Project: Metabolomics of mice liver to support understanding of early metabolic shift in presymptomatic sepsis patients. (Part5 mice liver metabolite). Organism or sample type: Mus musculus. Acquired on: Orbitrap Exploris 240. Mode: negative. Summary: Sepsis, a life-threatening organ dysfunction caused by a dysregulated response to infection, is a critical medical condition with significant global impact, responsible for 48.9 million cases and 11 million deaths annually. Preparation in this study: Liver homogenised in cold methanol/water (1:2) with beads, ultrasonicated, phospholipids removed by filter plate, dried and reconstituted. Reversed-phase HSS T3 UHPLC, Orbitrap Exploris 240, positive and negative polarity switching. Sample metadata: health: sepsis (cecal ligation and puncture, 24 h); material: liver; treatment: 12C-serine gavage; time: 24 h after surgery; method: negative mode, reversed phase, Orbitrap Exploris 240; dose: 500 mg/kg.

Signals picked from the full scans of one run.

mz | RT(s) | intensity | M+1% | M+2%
163.847 | 77 | 3.2e5 | - | -
161.850 | 77 | 3.2e5 | - | -
209.834 | 77 | 2.7e5 | - | -
125.873 | 77 | 9.3e5 | - | -
195.811 | 77 | 4.2e5 | - | -
102.949 | 77 | 3.0e5 | - | -
199.805 | 77 | 2.5e5 | - | -
126.881 | 77 | 2.3e5 | - | -
170.871 | 77 | 1.8e5 | - | -
237.934 | 79 | 3.1e5 | - | -
219.845 | 79 | 2.4e5 | - | -
273.910 | 79 | 9.8e5 | 6 | 56
185.022 | 80 | 2.2e6 | 5 | -
309.887 | 80 | 7.6e5 | 5 | 65
256.059 | 80 | 5.7e5 | 10 | 38
334.076 | 80 | 4.3e5 | 12 | -
308.971 | 80 | 2.7e5 | 8 | 33
344.947 | 80 | 2.3e5 | - | -
345.863 | 80 | 1.8e5 | - | -
157.037 | 82 | 7.8e5 | 5 | -
215.905 | 82 | 8.1e5 | - | -
217.902 | 82 | 5.3e5 | - | -
179.928 | 82 | 3.7e5 | - | -
178.978 | 83 | 1.0e6 | 4 | 15
215.160 | 83 | 4.0e5 | - | -
152.120 | 83 | 2.0e5 | - | -
102.949 | 84 | 2.7e5 | - | -
219.863 | 86 | 1.9e5 | - | -
125.873 | 87 | 1.5e6 | - | -
127.870 | 87 | 9.6e5 | - | -
344.947 | 90 | 3.0e5 | 10 | 59
273.911 | 90 | 2.1e5 | - | -
354.976 | 90 | 1.9e5 | - | -
225.897 | 92 | 2.7e6 | 3 | 31
197.902 | 92 | 5.8e5 | - | -
100.934 | 92 | 4.3e5 | - | -
129.936 | 92 | 3.0e5 | - | -
123.902 | 92 | 1.8e5 | - | -
235.926 | 93 | 4.3e6 | 4 | 2
145.931 | 93 | 3.2e6 | 2 | 1
135.902 | 93 | 2.1e6 | 1 | 30
206.973 | 93 | 1.2e6 | 4 | 2
207.931 | 93 | 8.4e5 | - | -
198.936 | 93 | 7.1e5 | - | -
68.996 | 93 | 6.3e5 | - | -
425.081 | 93 | 5.6e5 | - | -
88.040 | 93 | 3.9e5 | - | -
233.931 | 93 | 2.8e5 | - | -
243.027 | 93 | 2.6e5 | - | -
163.941 | 93 | 2.3e5 | - | -
101.941 | 93 | 2.3e5 | - | -
170.941 | 93 | 2.3e5 | - | -
102.949 | 93 | 3.0e5 | - | -
133.014 | 96 | 1.2e6 | - | -
166.018 | 96 | 2.6e5 | - | -
100.934 | 97 | 2.3e5 | - | -
215.869 | 107 | 1.8e6 | 2 | 64
125.873 | 107 | 1.6e6 | 2 | 63
116.928 | 107 | 2.1e5 | - | -
145.931 | 109 | 1.7e6 | - | -
68.996 | 109 | 5.8e5 | - | -
260.994 | 109 | 4.8e5 | - | -
102.949 | 109 | 2.8e5 | - | -
132.868 | 110 | 5.0e5 | - | -
134.865 | 110 | 4.0e5 | - | -
162.839 | 110 | 2.9e5 | - | -
157.872 | 111 | 2.0e5 | - | -
229.874 | 111 | 2.0e5 | - | -
155.874 | 113 | 2.9e5 | - | -
317.937 | 118 | 1.7e6 | 9 | 59
327.966 | 118 | 8.7e5 | 9 | 30
337.994 | 118 | 4.8e5 | 11 | -
353.913 | 118 | 2.2e5 | - | -
355.910 | 118 | 2.1e5 | - | -
100.934 | 118 | 2.7e5 | - | -
125.873 | 122 | 1.4e6 | - | -
187.874 | 122 | 1.8e5 | - | -
89.024 | 124 | 3.4e6 | 7 | 1
178.920 | 125 | 2.0e5 | - | -
231.967 | 126 | 1.8e6 | 4 | 1
243.968 | 126 | 1.2e6 | - | -
187.042 | 126 | 8.2e5 | 6 | -
68.996 | 126 | 5.5e5 | - | -
186.045 | 126 | 1.9e5 | - | -
171.947 | 127 | 5.7e5 | - | -
213.889 | 127 | 2.8e5 | - | -
173.962 | 127 | 2.6e5 | - | -
215.886 | 127 | 1.8e5 | - | -
100.934 | 132 | 3.7e5 | - | -
127.870 | 134 | 9.2e5 | 3 | -
187.874 | 134 | 2.1e5 | - | -
100.934 | 136 | 7.6e5 | - | -
205.840 | 136 | 6.6e5 | 2 | 97
129.936 | 136 | 4.1e5 | 5 | -
163.847 | 136 | 2.4e5 | - | -
161.850 | 136 | 2.3e5 | - | -
173.926 | 136 | 2.2e5 | - | -
144.923 | 136 | 2.1e5 | - | -
215.869 | 137 | 2.0e6 | 2 | 65
125.873 | 137 | 1.6e6 | - | -
127.870 | 137 | 1.0e6 | - | -
209.834 | 137 | 2.1e5 | - | -
89.024 | 140 | 4.5e5 | - | -
68.996 | 140 | 3.9e5 | - | -
102.949 | 140 | 2.3e5 | - | -
102.949 | 143 | 2.8e5 | - | -
68.996 | 150 | 4.4e5 | - | -
111.020 | 150 | 2.7e5 | - | -
155.874 | 150 | 2.3e5 | - | -
125.873 | 157 | 1.5e6 | - | -
128.035 | 157 | 2.8e5 | 5 | -
262.929 | 157 | 2.8e5 | 5 | 34
252.900 | 157 | 2.3e5 | - | -
129.936 | 157 | 1.8e5 | - | -
68.996 | 161 | 3.9e5 | - | -
123.902 | 162 | 1.8e5 | - | -
102.949 | 163 | 3.2e5 | - | -
125.873 | 166 | 1.6e6 | - | -
100.934 | 166 | 5.9e5 | - | -
116.928 | 166 | 3.3e5 | - | -
127.870 | 169 | 1.0e6 | - | -
89.024 | 171 | 3.3e5 | - | -
287.926 | 172 | 3.1e5 | 9 | 68
297.955 | 172 | 2.2e5 | 8 | 34
68.996 | 172 | 3.8e5 | - | -
89.024 | 172 | 3.7e5 | - | -
125.873 | 174 | 1.4e6 | - | -
123.902 | 180 | 1.8e5 | - | -
125.873 | 181 | 1.7e6 | 3 | 64
100.934 | 181 | 6.8e5 | - | -
129.936 | 181 | 4.4e5 | - | -
173.926 | 181 | 2.0e5 | - | -
144.923 | 181 | 1.9e5 | 11 | -
68.996 | 182 | 3.8e5 | - | -
102.949 | 187 | 3.1e5 | - | -
145.931 | 190 | 1.8e6 | - | -
89.024 | 193 | 3.1e5 | - | -
68.996 | 199 | 3.7e5 | - | -
129.936 | 199 | 1.9e5 | - | -
125.873 | 211 | 1.6e6 | - | -
123.902 | 211 | 1.8e5 | - | -
68.996 | 217 | 3.7e5 | - | -
188.056 | 217 | 2.1e5 | 7 | -
127.870 | 222 | 9.5e5 | - | -
129.936 | 222 | 1.9e5 | - | -
125.873 | 223 | 1.4e6 | - | -
219.863 | 223 | 2.1e5 | - | -
68.996 | 226 | 3.8e5 | - | -
102.949 | 228 | 3.4e5 | - | -
153.913 | 230 | 1.9e5 | - | -
68.996 | 231 | 3.7e5 | - | -
125.873 | 231 | 1.5e6 | - | -
68.996 | 234 | 3.4e5 | - | -
102.949 | 237 | 3.0e5 | - | -
145.931 | 240 | 2.1e6 | - | -
353.060 | 241 | 2.1e5 | 17 | -
331.078 | 241 | 1.9e5 | 12 | -
285.073 | 242 | 1.1e6 | - | -
68.996 | 242 | 6.5e5 | - | -
380.225 | 242 | 3.9e5 | 15 | -
426.230 | 242 | 2.7e5 | 17 | -
275.044 | 242 | 2.6e5 | - | -
286.081 | 242 | 2.4e5 | - | -
132.868 | 243 | 4.1e5 | - | -
134.865 | 243 | 3.3e5 | - | -
162.839 | 243 | 2.3e5 | - | -
127.870 | 248 | 9.1e5 | - | -
197.902 | 249 | 6.5e5 | 1 | 34
163.941 | 249 | 2.5e5 | - | -
179.936 | 249 | 1.8e5 | - | -
207.931 | 250 | 8.6e5 | 3 | 3
307.856 | 250 | 1.8e5 | - | -
235.926 | 251 | 3.2e6 | - | -
145.931 | 251 | 2.7e6 | 2 | 1
233.931 | 251 | 1.9e5 | - | -
511.793 | 251 | 1.9e5 | 21 | -
101.941 | 251 | 1.8e5 | - | -
135.902 | 251 | 2.0e6 | - | -
137.899 | 251 | 6.7e5 | 3 | -
275.010 | 251 | 3.5e5 | - | -
68.996 | 252 | 5.3e5 | 2 | -
102.949 | 253 | 3.5e5 | - | -
225.897 | 254 | 2.6e6 | 3 | 32
89.024 | 254 | 4.2e5 | - | -
125.873 | 254 | 1.4e6 | - | -
123.902 | 254 | 1.8e5 | - | -
135.031 | 257 | 1.0e6 | 6 | -
112.986 | 258 | 1.1e6 | - | -
116.928 | 264 | 1.8e5 | - | -
102.949 | 265 | 3.3e5 | 3 | -
132.868 | 266 | 3.9e5 | - | -
134.865 | 266 | 3.2e5 | - | -
155.874 | 266 | 2.8e5 | - | -
611.145 | 271 | 1.4e6 | 26 | 10
237.934 | 271 | 4.8e5 | 5 | 32
247.962 | 271 | 4.0e5 | - | -
103.040 | 271 | 2.6e5 | - | -
665.065 | 271 | 2.0e5 | - | -
227.905 | 271 | 3.8e5 | 4 | 60
151.026 | 273 | 2.3e6 | 5 | -
248.925 | 273 | 2.4e5 | - | -
296.957 | 273 | 2.0e5 | - | -
243.062 | 276 | 7.0e6 | 10 | 1
357.055 | 276 | 5.7e6 | 12 | 2
112.986 | 276 | 4.0e6 | 2 | -
279.039 | 276 | 2.7e6 | 10 | 32
387.985 | 276 | 1.5e6 | 15 | 3
367.927 | 276 | 1.5e6 | 11 | 54
377.956 | 276 | 1.3e6 | 13 | 30
306.058 | 276 | 1.1e6 | - | -
289.068 | 276 | 9.9e5 | 11 | -
102.949 | 276 | 3.7e5 | - | -
342.987 | 276 | 3.6e5 | - | -
540.044 | 276 | 2.9e5 | - | -
359.031 | 276 | 2.8e5 | - | -
403.904 | 276 | 2.5e5 | 12 | -
200.056 | 276 | 2.4e5 | - | -
576.021 | 276 | 2.3e5 | - | -
68.996 | 277 | 6.8e5 | 2 | -
132.868 | 277 | 4.9e5 | - | -
134.865 | 277 | 3.9e5 | - | -
336.060 | 280 | 1.9e5 | - | -
102.949 | 283 | 3.3e5 | - | -
155.874 | 283 | 4.1e5 | - | -
157.872 | 284 | 2.5e5 | - | -
170.871 | 285 | 2.4e5 | - | -
337.044 | 288 | 8.8e5 | - | -
219.845 | 289 | 2.5e5 | - | -
137.899 | 292 | 4.7e5 | - | -
197.902 | 292 | 3.3e5 | - | -
217.866 | 298 | 1.0e6 | 2 | 16
227.894 | 298 | 5.7e5 | - | -
225.897 | 299 | 1.8e6 | - | -
215.869 | 299 | 1.6e6 | - | -
135.902 | 299 | 1.5e6 | 2 | -
125.873 | 299 | 1.4e6 | 2 | 62
207.837 | 299 | 5.6e5 | - | -
205.840 | 299 | 5.3e5 | - | -
211.918 | 299 | 2.0e5 | - | -
163.847 | 299 | 2.0e5 | - | -
161.850 | 299 | 1.8e5 | - | -
209.834 | 299 | 1.7e5 | - | -
391.938 | 303 | 7.6e5 | 13 | 58
411.996 | 303 | 5.7e5 | - | -
401.967 | 303 | 3.8e5 | 21 | -
267.073 | 303 | 1.1e7 | 11 | 1
112.986 | 303 | 3.4e6 | 2 | -
381.066 | 303 | 3.1e6 | 13 | 2
68.996 | 303 | 9.8e5 | - | -
330.069 | 303 | 7.7e5 | 8 | -
535.155 | 303 | 5.7e5 | - | -
303.050 | 303 | 4.6e5 | - | -
413.004 | 303 | 4.1e5 | 14 | 18
102.949 | 303 | 3.6e5 | - | -
360.071 | 304 | 4.7e5 | 11 | -
125.873 | 307 | 1.2e6 | - | -
235.082 | 310 | 5.9e5 | 10 | -
182.046 | 311 | 6.2e5 | 9 | -
102.949 | 317 | 2.9e5 | - | -
125.873 | 317 | 1.3e6 | - | -
89.024 | 317 | 3.5e5 | - | -
100.934 | 317 | 2.1e5 | - | -
283.068 | 320 | 2.2e6 | 10 | -
427.991 | 320 | 2.1e5 | - | -
397.061 | 320 | 2.0e5 | - | -
407.933 | 320 | 1.9e5 | - | -
102.949 | 321 | 3.0e5 | - | -
219.845 | 322 | 2.8e5 | - | -
161.850 | 324 | 2.2e5 | - | -
221.842 | 324 | 1.8e5 | - | -
229.874 | 326 | 2.6e5 | - | -
89.024 | 327 | 3.4e5 | - | -
225.897 | 328 | 1.6e6 | 3 | 33
215.869 | 328 | 1.4e6 | - | -
217.866 | 328 | 9.8e5 | - | -
127.870 | 328 | 8.6e5 | 3 | 16
207.837 | 328 | 5.4e5 | - | -
205.840 | 328 | 5.3e5 | - | -
137.899 | 328 | 4.5e5 | 3 | -
211.918 | 328 | 3.2e5 | - | -
197.902 | 328 | 2.6e5 | - | -
100.934 | 328 | 2.2e5 | - | -
163.847 | 328 | 2.2e5 | - | -
209.834 | 328 | 1.8e5 | - | -
145.931 | 330 | 1.6e6 | 3 | -
102.949 | 330 | 3.5e5 | - | -
296.987 | 330 | 2.0e5 | - | -
444.168 | 331 | 4.8e6 | 28 | -
490.174 | 331 | 3.0e6 | 21 | 4
317.044 | 331 | 2.3e6 | - | -
172.122 | 331 | 1.7e6 | 10 | -
231.932 | 331 | 1.4e6 | - | -
617.298 | 331 | 1.3e6 | - | -
68.996 | 331 | 1.3e6 | - | -
318.052 | 331 | 1.2e6 | 10 | 6
187.942 | 331 | 1.1e6 | - | -
297.995 | 331 | 6.5e5 | 9 | 61
558.161 | 331 | 6.4e5 | 24 | -
434.140 | 331 | 5.9e5 | - | -
273.055 | 331 | 4.8e5 | - | -
307.016 | 331 | 4.5e5 | - | -
129.019 | 331 | 4.3e5 | - | -
475.983 | 331 | 4.1e5 | 38 | -
89.024 | 331 | 4.0e5 | - | -
461.220 | 331 | 3.9e5 | - | -
400.178 | 331 | 3.7e5 | - | -
85.029 | 331 | 3.5e5 | - | -
512.156 | 331 | 3.1e5 | - | -
489.167 | 331 | 3.1e5 | - | -
442.173 | 331 | 3.1e5 | - | -
435.147 | 331 | 3.1e5 | - | -
363.050 | 331 | 2.8e5 | - | -
513.162 | 331 | 2.0e5 | - | -
436.135 | 331 | 1.8e5 | - | -
308.024 | 332 | 1.1e6 | 8 | 32
355.076 | 332 | 7.2e5 | 12 | -
241.083 | 332 | 6.3e5 | - | -
443.162 | 332 | 5.5e5 | - | -
277.060 | 332 | 4.6e5 | - | -
287.089 | 332 | 4.3e5 | 32 | -
513.130 | 332 | 2.4e5 | - | -
160.842 | 333 | 6.2e5 | 3 | 101
128.878 | 333 | 2.4e5 | - | -
206.973 | 334 | 9.3e5 | 6 | -
178.978 | 334 | 8.7e5 | 4 | -
308.994 | 334 | 5.8e5 | - | -
126.881 | 334 | 3.4e5 | - | -
172.868 | 334 | 2.5e5 | - | -
436.118 | 334 | 2.1e5 | - | -
164.836 | 334 | 2.0e5 | - | -
299.974 | 334 | 1.9e5 | - | -
310.002 | 334 | 2.7e5 | 14 | -
164.072 | 334 | 2.4e5 | - | -
187.861 | 334 | 2.0e5 | - | -
170.833 | 335 | 1.8e5 | - | -
125.873 | 336 | 1.2e6 | - | -
197.902 | 336 | 2.3e5 | - | -
102.949 | 338 | 3.4e5 | - | -
102.949 | 339 | 2.9e5 | - | -
221.842 | 340 | 1.9e5 | - | -
219.845 | 341 | 2.6e5 | - | -
127.870 | 346 | 8.2e5 | - | -
100.934 | 346 | 2.3e5 | - | -
68.996 | 347 | 6.7e5 | - | -
102.949 | 347 | 3.6e5 | - | -
218.103 | 348 | 1.0e6 | 9 | -
306.992 | 348 | 3.7e5 | - | -
271.015 | 348 | 2.0e5 | - | -
201.124 | 352 | 2.0e5 | - | -
145.931 | 353 | 1.4e6 | - | -
68.996 | 355 | 7.1e5 | - | -
172.991 | 357 | 5.8e5 | 6 | -
68.996 | 360 | 7.8e5 | - | -
229.874 | 361 | 2.7e5 | - | -
102.949 | 369 | 3.7e5 | - | -
225.897 | 377 | 1.7e6 | - | -
215.869 | 377 | 1.6e6 | 2 | 60
125.873 | 377 | 1.4e6 | 3 | 68
100.934 | 377 | 6.8e5 | - | -
205.840 | 377 | 6.0e5 | - | -
207.837 | 377 | 6.0e5 | - | -
137.899 | 377 | 4.9e5 | - | -
129.936 | 377 | 3.9e5 | 4 | -
163.847 | 377 | 2.4e5 | - | -
161.850 | 377 | 2.2e5 | - | -
238.875 | 377 | 1.8e5 | - | -
209.834 | 377 | 1.8e5 | - | -
135.902 | 378 | 1.5e6 | - | -
227.894 | 378 | 5.3e5 | - | -
229.156 | 379 | 4.6e5 | - | -
125.873 | 386 | 1.3e6 | - | -
178.051 | 387 | 3.8e5 | - | -
170.871 | 388 | 3.6e5 | - | -
102.949 | 388 | 3.3e5 | - | -
263.140 | 391 | 2.9e5 | - | -
230.997 | 391 | 1.8e5 | - | -
321.911 | 392 | 2.6e5 | - | -
331.939 | 392 | 2.3e5 | - | -
323.908 | 392 | 1.9e5 | - | -
243.171 | 396 | 2.3e5 | - | -
145.931 | 397 | 1.4e6 | - | -
167.928 | 397 | 3.1e5 | - | -
213.915 | 397 | 2.0e5 | - | -
102.949 | 400 | 3.5e5 | - | -
243.171 | 401 | 3.7e5 | - | -
183.848 | 402 | 3.8e5 | - | -
193.877 | 402 | 2.5e5 | - | -
185.845 | 402 | 2.2e5 | - | -
149.887 | 402 | 2.0e5 | - | -
211.918 | 407 | 5.9e5 | - | -
148.879 | 407 | 1.8e5 | - | -
201.889 | 407 | 2.2e5 | - | -
136.910 | 410 | 3.8e5 | - | -
186.114 | 411 | 3.6e5 | 14 | -
277.156 | 411 | 2.2e5 | - | -
68.996 | 415 | 1.2e6 | - | -
89.024 | 417 | 3.6e5 | - | -
173.082 | 421 | 4.0e5 | - | -
100.934 | 421 | 5.8e5 | - | -
244.985 | 421 | 2.4e5 | - | -
